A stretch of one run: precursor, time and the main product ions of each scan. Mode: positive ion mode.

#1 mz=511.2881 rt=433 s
data = [(509.310, 10000), (508.309, 2128), (444.302, 1137), (385.357, 904), (215.094, 875), (509.587, 787), (235.116, 729), (454.314, 729), (232.222, 671), (460.407, 671), (467.350, 671), (211.093, 641), (260.166, 641), (281.136, 641)]

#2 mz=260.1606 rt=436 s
data = [(260.163, 10000), (175.059, 6309), (176.061, 2734), (188.067, 1796), (147.065, 1235), (186.052, 972), (258.148, 906), (146.060, 775), (177.070, 511), (162.065, 412), (133.041, 396), (189.073, 379), (200.107, 363)]

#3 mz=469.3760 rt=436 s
data = [(469.378, 10000), (270.232, 1309), (430.317, 1288), (429.317, 941), (466.387, 777), (431.323, 757), (467.361, 757), (467.518, 716), (369.355, 695), (272.228, 634), (425.334, 613), (368.354, 593), (175.140, 552), (289.197, 552)]

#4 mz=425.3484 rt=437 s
data = [(425.355, 10000), (423.328, 1069), (86.102, 545), (379.298, 482), (358.293, 398)]

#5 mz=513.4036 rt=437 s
data = [(513.409, 10000), (172.108, 1455), (442.112, 1270), (158.964, 1083), (249.229, 1083), (258.143, 1053), (255.243, 1022), (122.100, 929), (174.938, 836), (414.245, 743), (95.072, 681), (260.161, 681), (470.306, 619), (511.376, 588)]

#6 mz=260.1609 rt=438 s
data = [(260.162, 10000), (175.059, 3813), (176.061, 2452), (146.054, 1025), (188.066, 1010), (147.060, 577), (186.122, 545), (174.053, 497), (132.043, 417), (258.157, 417), (199.098, 320), (161.044, 304)]

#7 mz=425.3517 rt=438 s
data = [(425.355, 10000), (423.324, 2603), (407.297, 2192), (197.079, 892), (336.272, 795), (225.165, 771), (242.106, 723), (391.259, 699), (365.240, 674), (119.090, 578), (368.305, 578), (422.354, 578), (395.304, 506)]

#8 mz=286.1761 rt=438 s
data = [(286.176, 10000), (186.051, 9009), (175.060, 5010), (188.070, 2861), (202.086, 2246), (146.053, 898), (212.066, 780), (147.067, 733), (198.083, 685), (270.254, 685), (196.060, 662), (189.070, 591), (201.077, 591), (228.130, 591)]

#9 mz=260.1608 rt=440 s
data = [(260.159, 10000), (175.061, 3711), (147.062, 1392), (188.070, 946), (204.103, 835), (118.066, 649), (258.146, 594), (172.075, 538), (176.075, 408), (186.035, 371), (184.110, 352), (146.053, 278)]

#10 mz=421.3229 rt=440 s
data = [(421.326, 10000), (149.014, 3140), (249.250, 2561), (260.114, 2231), (218.133, 1984), (146.983, 1736), (407.289, 1736), (331.288, 1653), (408.299, 1653), (419.304, 1405)]

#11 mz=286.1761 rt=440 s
data = [(186.052, 10000), (286.177, 8638), (175.060, 4111), (147.068, 2900), (174.054, 2219), (188.074, 1746), (214.088, 1065), (93.032, 1006), (203.094, 1006), (160.067, 977), (133.048, 917), (200.065, 917), (187.048, 887), (130.065, 799)]

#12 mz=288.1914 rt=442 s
data = [(288.192, 10000), (286.174, 8276), (175.059, 6650), (186.052, 6260), (200.074, 1577), (159.067, 1019), (201.068, 947), (128.044, 898), (146.063, 898), (286.287, 874), (147.057, 753), (202.084, 753), (185.215, 728), (93.056, 704)]

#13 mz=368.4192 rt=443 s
data = [(368.419, 10000), (324.327, 1189), (212.185, 461), (205.196, 416), (325.326, 401), (97.102, 386), (235.241, 371), (366.372, 342), (153.134, 327)]

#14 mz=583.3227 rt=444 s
data = [(583.323, 10000), (497.271, 1440), (540.325, 517), (539.303, 446), (537.313, 396), (541.324, 396), (498.273, 365), (385.190, 304), (375.136, 274), (559.811, 274), (411.148, 254), (132.057, 243), (441.212, 243), (388.852, 233)]

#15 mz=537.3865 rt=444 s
data = [(537.392, 10000), (497.270, 7104), (498.261, 3354), (369.196, 1710), (441.208, 1448), (163.072, 1151), (184.074, 1020), (535.311, 888), (442.199, 822), (300.225, 789), (459.214, 789), (493.347, 789), (135.114, 691), (534.394, 691)]

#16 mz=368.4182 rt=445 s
data = [(368.419, 10000), (284.280, 1575), (324.322, 1342), (285.295, 805), (97.096, 698), (121.094, 644), (88.070, 626), (100.070, 626), (220.208, 429), (237.220, 411), (308.309, 394), (165.162, 376), (349.349, 376)]

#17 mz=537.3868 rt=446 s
data = [(537.391, 10000), (497.275, 1393), (535.315, 1318), (286.192, 593), (495.278, 548), (128.110, 533), (363.209, 504), (258.154, 444), (441.232, 430), (534.395, 430), (294.293, 415), (210.112, 400), (353.364, 385), (450.381, 356)]

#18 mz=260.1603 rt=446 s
data = [(260.162, 10000), (175.059, 4377), (147.068, 1244), (176.069, 1008), (130.056, 488), (186.060, 488), (189.073, 425), (187.054, 394), (246.090, 378), (148.067, 331)]

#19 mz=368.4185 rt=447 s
data = [(368.422, 10000), (324.322, 1328), (284.292, 1071), (144.099, 621), (200.206, 578), (310.306, 557), (325.317, 535)]

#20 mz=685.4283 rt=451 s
data = [(685.435, 10000), (359.020, 2023), (286.171, 1191), (260.169, 1163), (283.257, 1163), (288.224, 1053), (172.168, 859), (289.199, 831), (364.147, 831), (239.092, 803), (600.451, 748), (277.218, 720), (416.898, 720), (230.148, 693)]

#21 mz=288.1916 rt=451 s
data = [(288.195, 10000), (286.181, 3857), (175.063, 3022), (186.057, 2629), (147.065, 2358), (188.067, 1990), (229.105, 1769), (189.074, 1744), (200.077, 1179), (226.218, 1007), (146.058, 958), (202.088, 958), (218.125, 934), (142.056, 836)]

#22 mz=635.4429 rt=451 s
data = [(226.952, 10000), (509.299, 9194), (124.913, 4255), (256.131, 3910), (173.156, 3795), (186.088, 3680), (599.874, 3680), (572.527, 3564), (123.117, 3449), (200.054, 3334), (255.122, 3104), (281.254, 2989), (159.971, 2874), (187.098, 2874)]

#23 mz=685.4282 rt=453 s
data = [(685.433, 10000), (682.446, 815), (227.199, 725), (399.666, 634), (683.454, 589), (646.360, 438), (195.090, 423), (298.927, 423), (158.965, 408), (391.160, 393), (402.193, 393), (226.949, 378), (497.268, 378), (353.234, 347)]

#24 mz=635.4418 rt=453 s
data = [(635.447, 10000), (226.947, 1437), (633.441, 1359), (158.963, 964), (239.092, 886), (341.252, 886), (102.129, 649), (187.089, 610), (509.298, 591), (90.977, 492), (319.219, 453), (230.923, 433), (485.343, 433), (430.915, 394)]

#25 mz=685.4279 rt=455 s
data = [(685.430, 10000), (260.164, 300), (286.168, 282), (273.164, 264), (427.292, 233), (653.944, 227), (355.078, 215), (239.089, 208), (173.074, 196), (174.078, 190), (227.180, 190), (297.273, 190), (312.307, 190), (343.120, 190)]

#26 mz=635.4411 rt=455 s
data = [(635.441, 10000), (226.948, 2986), (284.704, 1260), (129.056, 1205), (393.290, 1041), (511.276, 876), (242.949, 850), (158.959, 740), (509.297, 740), (633.446, 685), (198.109, 657), (326.213, 657), (356.340, 657), (515.421, 657)]

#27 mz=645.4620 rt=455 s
data = [(645.462, 10000), (445.299, 683), (148.089, 626), (293.188, 588), (642.923, 569), (435.288, 550), (251.174, 531), (261.162, 531), (571.515, 531), (243.933, 512), (458.996, 493), (497.267, 493), (342.188, 474), (424.201, 455)]

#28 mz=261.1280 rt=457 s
data = [(175.057, 10000), (147.067, 6199), (146.048, 3300), (176.068, 3200), (259.146, 2899), (189.071, 2600), (172.073, 2400), (131.062, 1999)]

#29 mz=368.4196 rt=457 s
data = [(368.418, 10000), (157.080, 1208), (323.260, 714), (307.235, 659), (284.294, 549), (324.338, 549), (296.196, 522)]

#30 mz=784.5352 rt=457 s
data = [(122.093, 10000), (123.097, 1378), (226.946, 1037), (650.426, 567), (265.963, 535), (127.993, 502), (124.079, 470), (362.211, 438), (241.218, 421), (607.383, 389), (781.145, 389), (492.299, 373), (270.190, 340), (696.523, 340)]

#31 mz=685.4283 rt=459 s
data = [(685.436, 10000), (335.259, 98), (683.447, 87), (413.392, 74), (267.998, 72), (551.374, 72), (173.075, 69), (529.312, 69), (461.285, 67), (368.222, 59), (552.302, 59), (226.949, 54), (235.195, 54), (406.423, 54)]

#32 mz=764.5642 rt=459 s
data = [(102.127, 10000), (97.047, 1178), (725.389, 1041), (207.020, 986), (242.922, 876), (226.949, 767), (654.947, 740), (743.531, 740), (761.542, 712), (506.322, 685), (103.135, 657), (260.177, 575), (505.275, 575), (727.419, 548)]

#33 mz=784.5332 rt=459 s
data = [(122.095, 10000), (123.097, 2391), (158.965, 1095), (124.095, 1066), (452.863, 922), (437.224, 807), (123.032, 750), (551.338, 750), (329.194, 692), (226.959, 663), (321.273, 634), (379.909, 547), (439.212, 547), (496.275, 547)]

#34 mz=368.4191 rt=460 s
data = [(368.423, 10000), (194.859, 1273), (325.319, 769), (163.147, 663), (148.953, 557), (337.129, 530), (234.053, 504)]

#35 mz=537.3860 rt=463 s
data = [(537.394, 10000), (197.968, 293), (499.418, 173), (469.343, 166), (369.212, 153), (308.090, 146), (263.251, 140), (497.426, 133), (397.351, 126)]

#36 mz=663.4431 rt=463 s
data = [(495.265, 10000), (551.326, 5029), (496.271, 3855), (439.208, 2661), (607.394, 2661), (383.135, 1937), (552.345, 1526), (440.220, 1467), (608.384, 1467), (175.125, 803), (327.076, 783), (420.330, 587), (248.257, 528), (320.863, 528)]

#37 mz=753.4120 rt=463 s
data = [(685.441, 10000), (686.447, 4626), (571.096, 1170), (704.464, 984), (687.642, 958), (286.172, 771), (241.989, 745), (711.349, 692), (687.446, 532), (547.371, 505), (685.850, 346)]

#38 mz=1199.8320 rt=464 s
data = [(537.396, 10000), (538.397, 2795), (685.438, 1456), (539.398, 717), (686.439, 687), (687.451, 140), (540.405, 106)]

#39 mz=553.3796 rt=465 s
data = [(313.180, 10000), (551.390, 1201), (263.196, 1054), (313.289, 1054), (314.191, 980), (215.087, 735), (495.399, 686), (265.969, 588), (315.195, 490)]

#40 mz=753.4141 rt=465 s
data = [(685.440, 10000), (686.447, 4395), (687.451, 2043), (551.334, 725), (696.371, 703), (90.094, 681), (509.386, 659), (226.951, 637), (313.181, 637), (519.318, 593), (88.114, 483), (299.073, 439)]

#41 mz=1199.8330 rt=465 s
data = [(537.399, 10000), (538.401, 2612), (685.440, 1381), (686.445, 605), (539.401, 512), (687.441, 141)]

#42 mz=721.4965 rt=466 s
data = [(685.445, 10000), (496.270, 1617), (551.327, 1124), (439.197, 1101), (495.271, 966), (383.137, 944), (607.399, 854), (663.445, 854), (686.445, 674), (493.230, 607), (155.029, 562), (352.842, 539), (619.951, 539), (703.454, 539)]

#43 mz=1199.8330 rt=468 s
data = [(537.399, 10000), (538.400, 3066), (685.439, 1339), (539.403, 743), (686.440, 709), (540.407, 117)]

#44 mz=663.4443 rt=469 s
data = [(495.265, 10000), (551.333, 8013), (439.206, 5063), (496.273, 4224), (383.142, 3613), (552.335, 2776), (607.402, 2688), (440.211, 1605), (327.078, 1327), (384.144, 1274), (632.037, 733), (497.285, 698), (608.389, 698), (609.398, 698)]

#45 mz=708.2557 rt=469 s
data = [(667.236, 10000), (668.240, 5249), (669.236, 3167), (652.217, 2346), (651.211, 2053), (637.594, 1730), (670.251, 1349), (551.323, 1290), (461.098, 1232), (343.055, 1085), (657.725, 1085), (385.080, 1056), (317.038, 1027), (421.115, 997)]

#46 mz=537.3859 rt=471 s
data = [(314.015, 10000), (226.960, 5000)]

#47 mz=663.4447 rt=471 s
data = [(495.265, 10000), (551.327, 7212), (439.201, 4375), (552.331, 4106), (496.265, 3911), (607.389, 2571), (383.142, 1714), (440.210, 1482), (384.146, 1322), (608.399, 1214), (327.082, 1053), (497.265, 982), (147.115, 804), (308.112, 643)]

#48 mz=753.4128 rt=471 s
data = [(685.436, 10000), (686.443, 5762), (94.063, 2274), (505.434, 955), (687.428, 851), (435.121, 642), (197.108, 573), (417.135, 538), (588.317, 538), (704.464, 504), (751.451, 504), (436.292, 451), (259.130, 434), (620.519, 330)]

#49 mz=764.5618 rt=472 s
data = [(102.125, 10000), (726.375, 1709), (345.681, 1122), (725.386, 1097), (103.128, 1046), (266.769, 842), (669.284, 663), (158.965, 638), (294.985, 561), (762.551, 434)]

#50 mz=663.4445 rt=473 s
data = [(495.265, 10000), (551.327, 6084), (607.387, 3445), (439.199, 3018), (496.267, 2627), (552.332, 1873), (383.137, 1417), (608.400, 1118), (497.272, 1053), (440.208, 845), (327.078, 833), (363.176, 689), (147.123, 663), (606.796, 650)]

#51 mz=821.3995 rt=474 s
data = [(685.438, 10000), (686.446, 5723), (161.107, 5454), (162.126, 2087), (161.046, 1616), (687.426, 1246), (157.082, 1111), (156.133, 943), (226.950, 943), (158.098, 775), (155.115, 673), (684.708, 673), (298.928, 640), (362.916, 471)]

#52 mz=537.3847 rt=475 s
data = [(369.213, 10000), (286.183, 7090), (284.127, 5090), (371.139, 4728), (181.036, 4362), (469.384, 4362), (495.380, 4183)]

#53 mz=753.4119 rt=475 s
data = [(685.437, 10000), (686.435, 3149), (687.447, 1422), (378.184, 798), (703.446, 580), (229.134, 508), (711.355, 464), (90.081, 378), (555.363, 378), (680.693, 378), (708.936, 348), (403.921, 305), (683.556, 305), (88.107, 290)]

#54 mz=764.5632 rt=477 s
data = [(102.127, 10000), (761.560, 3826), (762.555, 3599), (103.130, 1458), (725.372, 1139), (362.920, 911), (158.965, 865), (154.061, 684), (226.949, 684), (726.393, 660), (430.994, 615), (709.360, 615), (366.267, 569), (419.166, 547)]

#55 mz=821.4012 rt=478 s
data = [(685.437, 10000), (161.108, 5029), (686.445, 2343), (687.436, 1771), (90.972, 943), (162.121, 943), (160.076, 914), (164.158, 914), (819.637, 857), (157.146, 829), (158.092, 771), (397.299, 714), (688.464, 685), (157.074, 600)]

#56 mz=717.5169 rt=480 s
data = [(717.525, 10000), (469.303, 998), (81.045, 884), (213.116, 839), (226.948, 681), (463.324, 681), (121.102, 635), (174.929, 635), (242.930, 567), (453.334, 567), (479.405, 567), (243.119, 499), (391.385, 499), (477.299, 476)]

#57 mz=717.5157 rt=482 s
data = [(717.523, 10000), (714.473, 920), (453.293, 735), (443.346, 690), (226.940, 667), (631.420, 575), (674.514, 575), (562.380, 483), (632.413, 460), (264.210, 437), (365.252, 437), (592.383, 437), (715.506, 345)]

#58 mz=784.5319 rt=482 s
data = [(122.095, 10000), (124.082, 1917), (226.947, 1079), (178.054, 793), (154.051, 771), (552.342, 749), (123.089, 727), (515.206, 683), (334.136, 639), (497.279, 617), (281.250, 595), (362.917, 595), (180.169, 573), (569.552, 573)]

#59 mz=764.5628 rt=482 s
data = [(102.127, 10000), (103.127, 1735), (762.554, 1428), (761.561, 1327), (764.569, 1055), (100.106, 1021), (762.995, 1021), (495.262, 919), (607.386, 919), (616.437, 816), (629.351, 748), (242.929, 714), (307.259, 714), (431.918, 714)]

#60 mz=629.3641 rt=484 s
data = [(629.370, 10000), (627.553, 994), (286.020, 965), (344.257, 877), (359.768, 789), (627.441, 789), (140.956, 760), (239.091, 555)]

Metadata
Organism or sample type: Pseudomonas aeruginosa
Mass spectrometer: microTOF LC
Strain: PA14
Genotype: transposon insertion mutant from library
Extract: ethyl acetate/methanol
Project: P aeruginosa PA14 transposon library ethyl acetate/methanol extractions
